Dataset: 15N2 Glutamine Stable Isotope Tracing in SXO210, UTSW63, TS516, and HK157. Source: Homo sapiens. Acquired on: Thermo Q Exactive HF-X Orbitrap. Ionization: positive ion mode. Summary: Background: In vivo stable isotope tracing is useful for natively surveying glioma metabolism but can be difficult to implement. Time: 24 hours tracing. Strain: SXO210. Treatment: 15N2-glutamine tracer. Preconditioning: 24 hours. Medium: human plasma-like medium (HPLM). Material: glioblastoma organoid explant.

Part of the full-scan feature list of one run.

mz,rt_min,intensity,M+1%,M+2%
293.692,1.78,2.2e5,-,-
762.525,1.78,2.1e5,-,-
231.251,1.78,1.8e5,-,-
785.487,1.78,1.8e5,-,-
449.345,1.78,1.8e5,-,-
125.107,1.78,1.3e5,-,-
424.340,1.80,6.3e5,38,-
754.570,1.80,5.2e5,-,-
791.624,1.80,2.4e5,-,-
83.061,1.80,2.4e5,-,-
90.055,1.80,1.9e5,-,-
463.146,1.80,1.7e5,-,-
97.076,1.80,1.7e5,-,-
654.552,1.80,1.6e5,-,-
151.032,1.82,3.2e5,-,-
304.298,1.82,1.4e5,-,-
214.179,1.82,1.3e5,-,-
419.314,1.84,1.8e5,-,-
373.350,1.84,1.3e5,-,-
607.555,1.84,1.1e5,-,-
789.545,1.86,3.5e5,-,-
584.538,1.86,2.0e5,58,-
336.192,1.86,1.9e5,-,-
504.264,1.86,1.9e5,-,-
604.367,1.86,1.2e5,-,-
613.573,1.86,1.0e5,-,-
134.071,1.88,2.0e5,-,-
111.091,1.88,1.5e5,-,-
212.101,1.88,1.4e5,-,-
656.566,1.88,1.1e5,-,-
332.169,1.89,3.3e5,-,-
586.554,1.89,1.8e5,-,-
214.099,1.89,1.4e5,-,-
137.096,1.89,9.1e4,-,-
212.037,1.89,9.1e4,-,-
706.581,1.91,1.4e5,-,-
143.081,1.93,1.9e5,-,-
482.403,1.93,1.5e5,-,-
212.164,1.93,1.3e5,-,-
470.367,1.93,1.2e5,-,-
114.037,1.95,3.8e5,-,-
144.101,1.95,2.4e5,-,-
162.038,1.95,1.5e5,-,-
607.389,1.95,1.3e5,-,-
301.292,1.95,1.2e5,-,-
352.131,1.97,3.4e5,-,-
89.059,1.97,2.9e5,-,-
460.237,1.97,2.4e5,-,-
272.221,1.97,2.2e5,-,-
339.344,1.97,1.6e5,-,-
593.441,1.97,1.4e5,-,-
357.087,1.99,5.0e5,-,-
373.060,1.99,4.6e5,-,-
422.325,1.99,1.2e5,-,-
464.333,1.99,1.2e5,-,-
173.078,2.01,8.0e5,-,-
788.293,2.01,3.1e5,46,-
399.328,2.01,2.5e5,-,-
161.046,2.01,2.3e5,-,-
680.478,2.01,2.3e5,-,-
571.427,2.01,2.1e5,-,-
94.065,2.01,1.7e5,-,-
400.253,2.01,1.7e5,-,-
208.107,2.01,1.4e5,-,-
377.261,2.03,4.5e5,-,-
216.122,2.03,2.3e5,-,-
120.055,2.03,2.0e5,-,-
254.211,2.03,1.9e5,-,-
87.055,2.03,1.9e5,-,-
708.488,2.03,1.7e5,-,-
394.288,2.03,1.6e5,-,-
536.164,2.03,1.5e5,-,-
438.377,2.03,1.5e5,-,-
546.351,2.03,1.4e5,-,-
123.080,2.05,2.8e5,-,-
546.398,2.05,1.8e5,-,-
437.192,2.05,1.6e5,-,-
213.094,2.05,1.1e5,-,-
722.506,2.05,1.0e5,-,-
401.344,2.07,8.0e5,-,-
105.042,2.07,7.9e5,-,-
300.180,2.07,3.0e5,-,-
107.085,2.07,2.7e5,-,-
104.107,2.07,2.6e5,-,-
637.466,2.07,1.5e5,-,-
423.182,2.07,1.4e5,-,-
345.230,2.07,1.2e5,-,-
512.414,2.07,1.1e5,-,-
143.117,2.07,1.1e5,-,-
433.240,2.08,4.0e5,-,-
356.279,2.08,2.1e5,-,-
343.198,2.08,2.0e5,-,-
193.001,2.08,1.9e5,-,-
372.329,2.08,1.8e5,-,-
111.080,2.08,1.6e5,-,-
837.618,2.08,1.6e5,-,-
590.424,2.08,1.6e5,-,-
419.314,2.08,1.4e5,-,-
336.325,2.08,1.1e5,-,-
146.081,2.10,2.4e5,-,-
599.351,2.10,1.8e5,-,-
248.058,2.10,1.7e5,-,-
743.394,2.10,1.7e5,-,-
458.346,2.10,1.6e5,-,-
212.149,2.10,1.5e5,-,-
279.158,2.10,1.4e5,-,-
170.117,2.10,1.1e5,-,-
193.158,2.10,1.1e5,-,-
209.012,2.10,9.9e4,-,-
763.601,2.12,3.9e5,-,-
544.337,2.12,2.6e5,-,-
832.582,2.12,2.5e5,-,-
822.634,2.12,2.2e5,-,-
835.603,2.12,2.2e5,-,-
234.206,2.12,1.9e5,-,-
446.119,2.12,1.8e5,-,-
240.195,2.12,1.5e5,-,-
745.592,2.12,1.5e5,-,-
257.149,2.12,1.0e5,-,-
100.075,2.14,4.9e5,-,-
506.359,2.14,2.2e5,-,-
372.185,2.14,2.0e5,-,-
760.625,2.14,1.8e5,-,-
764.520,2.14,1.5e5,-,-
797.586,2.14,1.2e5,-,-
526.376,2.14,9.7e4,-,-
361.204,2.16,5.8e5,-,-
748.525,2.16,4.0e5,45,-
268.263,2.16,3.8e5,-,-
770.566,2.16,2.8e5,-,-
528.666,2.16,2.2e5,103,-
136.061,2.16,1.8e5,-,-
819.606,2.16,1.7e5,-,-
147.055,2.16,1.7e5,-,-
81.045,2.16,1.5e5,-,-
194.117,2.16,1.3e5,-,-
318.190,2.16,1.1e5,-,-
84.508,2.18,6.7e5,-,-
272.185,2.18,4.2e5,-,-
84.509,2.18,2.5e5,-,-
792.551,2.18,2.0e5,-,-
388.341,2.18,1.4e5,-,-
426.342,2.18,1.1e5,-,-
152.047,2.18,9.4e4,-,-
309.125,2.20,7.7e5,-,-
462.210,2.20,6.2e5,-,-
242.283,2.20,4.4e5,-,-
111.055,2.20,4.1e5,-,-
480.343,2.20,2.6e5,-,-
472.398,2.20,2.4e5,-,-
461.284,2.20,2.0e5,-,-
720.588,2.20,1.8e5,-,-
268.099,2.20,1.6e5,-,-
382.315,2.20,1.5e5,-,-
494.359,2.20,1.5e5,-,-
772.524,2.20,1.5e5,-,-
402.347,2.20,1.3e5,-,-
719.539,2.20,1.1e5,-,-
167.100,2.20,1.1e5,-,-
525.373,2.22,7.9e5,-,-
371.325,2.22,5.8e5,-,-
685.388,2.22,3.1e5,-,-
176.127,2.22,2.9e5,-,-
373.313,2.22,2.6e5,-,-
510.354,2.22,2.0e5,-,-
971.670,2.22,2.0e5,-,-
260.149,2.22,1.8e5,-,-
731.540,2.22,1.7e5,-,-
782.598,2.22,1.5e5,-,-
89.071,2.24,3.9e5,-,-
227.175,2.24,1.9e5,-,-
181.158,2.24,1.6e5,-,-
172.116,2.24,1.4e5,-,-
109.064,2.24,9.5e4,-,-
162.112,2.26,7.6e5,-,-
266.172,2.26,5.5e5,-,-
218.211,2.26,5.1e5,-,-
221.671,2.26,5.0e5,-,-
301.284,2.26,2.9e5,-,-
111.091,2.26,1.6e5,-,-
260.221,2.26,1.2e5,-,-
274.164,2.27,6.7e5,-,-
508.374,2.27,6.4e5,31,-
262.200,2.27,4.5e5,-,-
180.174,2.27,4.4e5,-,-
470.382,2.27,4.2e5,-,-
208.169,2.27,3.3e5,-,-
518.320,2.27,2.6e5,-,-
76.039,2.27,2.3e5,-,-
204.195,2.27,2.1e5,-,-
377.228,2.27,2.1e5,-,-
510.390,2.27,2.0e5,46,-
98.071,2.27,2.0e5,-,-
356.351,2.27,1.9e5,-,-
686.392,2.27,1.6e5,-,-
616.461,2.27,1.3e5,-,-
355.069,2.27,1.3e5,-,-
213.159,2.27,1.1e5,-,-
388.225,2.27,9.9e4,-,-
523.357,2.29,7.6e5,-,-
